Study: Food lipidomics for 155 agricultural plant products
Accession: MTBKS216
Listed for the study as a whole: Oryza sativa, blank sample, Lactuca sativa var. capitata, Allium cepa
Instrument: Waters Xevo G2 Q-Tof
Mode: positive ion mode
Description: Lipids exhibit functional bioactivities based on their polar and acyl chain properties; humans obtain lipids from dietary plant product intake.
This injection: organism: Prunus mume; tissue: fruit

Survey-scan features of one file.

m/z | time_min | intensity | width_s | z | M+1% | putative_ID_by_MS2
792.6452 | 5.12 | 5.5e3 | 6 | 1 | 54 |
565.5652 | 5.14 | 2.0e4 | 4 | 1 | 35 |
575.5018 | 5.14 | 1.1e4 | 9 | 1 | 48 |
624.6238 | 5.14 | 2.1e3 | 7 | - | - |
624.6289 | 5.16 | 1.8e3 | 5 | - | - |
623.6172 | 5.16 | 1.8e3 | 7 | - | - |
788.6146 | 5.18 | 2.1e3 | 3 | - | - |
391.2867 | 5.18 | 1.8e3 | 11 | - | - |
885.5504 | 5.20 | 1.1e4 | 7 | 1 | 64 |
804.6470 | 5.20 | 8.9e3 | 5 | 1 | 55 |
654.6022 | 5.20 | 1.2e4 | 5 | 1 | 36 |
794.6479 | 5.20 | 2.1e3 | 7 | 1 | 41 |
690.5033 | 5.21 | 1.6e3 | 37 | - | - |
812.6554 | 5.22 | 6.6e3 | 5 | - | - |
688.4907 | 5.22 | 2.2e3 | 19 | - | - |
601.5202 | 5.22 | 1.5e3 | 9 | 1 | 51 |
974.7190 | 5.22 | 1.5e3 | 9 | 1 | 63 |
575.4888 | 5.22 | 1.4e3 | 4 | - | - |
814.6318 | 5.23 | 5.7e3 | 17 | 1 | 47 |
570.4404 | 5.24 | 1.8e3 | 11 | - | - |
678.5988 | 5.24 | 1.6e3 | 9 | 1 | 67 |
893.5433 | 5.25 | 1.9e3 | 7 | 1 | 70 |
650.5788 | 5.25 | 1.5e3 | 7 | - | - |
636.5552 | 5.27 | 3.0e4 | 6 | 1 | 44 | DG 36:3, C39H70O5 [M+NH4]+
619.5296 | 5.27 | 3.9e3 | 5 | 1 | 27 |
844.6846 | 5.28 | 8.2e4 | 6 | 1 | 54 | C48H93NO10 [M+H]+
682.6344 | 5.28 | 8.6e3 | 6 | 1 | 47 |
866.6685 | 5.28 | 4.8e3 | 6 | 1 | 52 |
798.5976 | 5.28 | 4.4e3 | 8 | 1 | 37 |
783.5889 | 5.28 | 1.8e3 | 9 | - | - |
787.6094 | 5.28 | 1.6e3 | 13 | - | - |
586.5390 | 5.30 | 6.6e4 | 10 | 1 | 42 | DG 32:0, C35H68O5 [M+NH4]+
313.2738 | 5.30 | 2.3e4 | 7 | - | - |
806.6608 | 5.36 | 5.3e3 | 8 | 1 | 55 |
852.6656 | 5.36 | 3.5e3 | 8 | - | - |
600.5582 | 5.36 | 3.3e3 | 12 | - | - |
569.5139 | 5.38 | 7.7e3 | 11 | 1 | 43 |
591.4953 | 5.38 | 6.3e3 | 8 | 1 | 43 |
628.5833 | 5.38 | 5.7e3 | 9 | 1 | 49 |
1160.0002 | 5.38 | 5.4e3 | 5 | - | - |
